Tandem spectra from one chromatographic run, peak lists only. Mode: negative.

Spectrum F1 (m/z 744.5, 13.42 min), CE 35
280.7 : 100
254.6 : 36
744.2 : 19
282.7 : 12
281.8 : 10
479.8 : 4

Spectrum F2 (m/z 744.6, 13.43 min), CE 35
280.5 : 100
254.6 : 28
308.7 : 11
422.3 : 11
282.3 : 7
282.8 : 7
279.4 : 5
580.5 : 4

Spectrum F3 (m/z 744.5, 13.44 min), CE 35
280.7 : 100
254.6 : 55
282.4 : 27
281.6 : 6

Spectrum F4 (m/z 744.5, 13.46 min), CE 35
280.7 : 100
744.2 : 60
254.5 : 48
479.8 : 46
282.6 : 31
308.6 : 20
255.2 : 15
283.6 : 8
461.9 : 7
505.7 : 7
139.8 : 6
281.6 : 6
448.4 : 4

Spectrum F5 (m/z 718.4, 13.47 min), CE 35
254.6 : 100
426.4 : 3

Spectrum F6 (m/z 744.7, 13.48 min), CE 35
280.7 : 100
254.8 : 40
282.1 : 6
479.9 : 5
458.4 : 4
402.5 : 3

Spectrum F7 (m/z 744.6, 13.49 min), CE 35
280.6 : 100
254.6 : 51
444.2 : 38
282.8 : 14
416.3 : 9
388.7 : 6
474.3 : 3

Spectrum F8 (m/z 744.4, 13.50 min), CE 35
280.6 : 100
254.5 : 66
282.7 : 14
421.2 : 3

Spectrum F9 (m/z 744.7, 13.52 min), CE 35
280.6 : 100
282.5 : 28
254.5 : 20
470.6 : 19
281.7 : 9
314.5 : 5
414.7 : 4

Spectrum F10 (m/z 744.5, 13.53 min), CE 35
280.6 : 100
254.6 : 79
316.6 : 7
281.2 : 5
282.8 : 5

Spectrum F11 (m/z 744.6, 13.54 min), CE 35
280.5 : 100
254.4 : 38
254.8 : 27
282.6 : 27
281.3 : 14
308.6 : 5

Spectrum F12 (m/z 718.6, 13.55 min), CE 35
254.5 : 100
253.6 : 9
373.6 : 3
414.5 : 3

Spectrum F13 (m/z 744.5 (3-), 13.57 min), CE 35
280.6 : 100
254.7 : 21
308.8 : 9
282.8 : 5
744.3 : 4
479.9 : 3

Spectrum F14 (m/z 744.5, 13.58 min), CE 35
280.5 : 100
282.6 : 25
254.5 : 19

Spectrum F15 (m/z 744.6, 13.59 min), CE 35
280.7 : 100
254.8 : 47
282.7 : 44
744.2 : 34
540.6 : 18
479.7 : 12
461.6 : 10
427.3 : 4

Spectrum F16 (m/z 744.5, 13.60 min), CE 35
280.6 : 100
744.2 : 27
254.5 : 18
505.9 : 17
283.4 : 11
479.7 : 11
487.6 : 9
281.5 : 8
255.0 : 7
479.0 : 7
282.8 : 5

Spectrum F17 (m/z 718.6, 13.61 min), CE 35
254.7 : 100
479.8 : 9
618.7 : 7
488.5 : 5
718.7 : 4
376.5 : 4
464.3 : 4
255.3 : 3
536.8 : 3

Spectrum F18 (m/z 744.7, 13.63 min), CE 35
280.7 : 100
254.5 : 32
282.5 : 19
360.7 : 10
396.4 : 8
580.5 : 8

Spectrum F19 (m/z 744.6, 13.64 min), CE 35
280.6 : 100
254.6 : 73
252.6 : 10
308.6 : 9
566.5 : 5
392.3 : 4
620.7 : 4

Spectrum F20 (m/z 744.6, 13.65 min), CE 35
280.5 : 100
282.6 : 92
254.6 : 69

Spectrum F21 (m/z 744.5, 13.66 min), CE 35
280.6 : 100
254.2 : 50
254.9 : 43
487.9 : 29
282.7 : 19
309.0 : 19
636.9 : 5

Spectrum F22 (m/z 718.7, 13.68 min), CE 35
254.6 : 100
479.7 : 18
718.3 : 17
718.7 : 11
558.7 : 8
698.7 : 8
450.3 : 5
255.7 : 4
554.6 : 4
574.7 : 4

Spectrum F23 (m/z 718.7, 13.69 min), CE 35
254.6 : 100
718.4 : 31
479.8 : 22
484.3 : 7
492.4 : 7
382.3 : 5
282.7 : 4
466.4 : 3

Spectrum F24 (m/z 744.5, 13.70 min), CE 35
280.6 : 100
744.2 : 43
254.5 : 37
282.7 : 24
479.7 : 24
487.8 : 9
505.8 : 8
461.9 : 6
255.9 : 5
281.8 : 4

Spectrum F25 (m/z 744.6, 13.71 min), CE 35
280.6 : 100
254.5 : 26
282.6 : 20
479.8 : 17
564.7 : 6
281.6 : 6

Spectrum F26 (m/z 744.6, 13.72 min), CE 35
280.7 : 100
254.4 : 22
281.7 : 19
282.6 : 17
454.3 : 14
255.3 : 10
298.1 : 8
434.4 : 3

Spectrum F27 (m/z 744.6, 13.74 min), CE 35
280.6 : 100
479.7 : 45
254.5 : 38
744.2 : 28
282.6 : 23
505.8 : 11
487.7 : 11
744.7 : 10
558.7 : 9
540.8 : 6
308.6 : 4
564.5 : 4
578.5 : 3

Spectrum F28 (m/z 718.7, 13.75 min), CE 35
254.6 : 100
718.5 : 35
490.7 : 6
255.5 : 6
479.9 : 5
658.8 : 4
464.6 : 4
678.5 : 4
445.2 : 4
461.6 : 4

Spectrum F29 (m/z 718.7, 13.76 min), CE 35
254.6 : 100
718.8 : 6
479.7 : 5
448.2 : 3

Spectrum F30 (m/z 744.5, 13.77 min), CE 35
280.6 : 100
282.5 : 78
254.8 : 68
254.4 : 11
353.6 : 8
430.4 : 6

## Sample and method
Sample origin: Mus musculus
MS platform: ABI Sciex 5500 QTrap
Preparation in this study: Lens homogenized in PBS, chloroform/methanol extraction with NaCl phase separation, dried organic phase reconstituted in chloroform/methanol; reversed-phase C18 LC, negative mode on ABI Sciex 5500 QTrap (EMS with IDA, precursor scans).
Genotype: wild type
Material: embryonic eye lens
Time: embryonic day 18.5
Method: EMS with IDA, negative mode, C18
Sample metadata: sample source: Eye lens tissue
Project: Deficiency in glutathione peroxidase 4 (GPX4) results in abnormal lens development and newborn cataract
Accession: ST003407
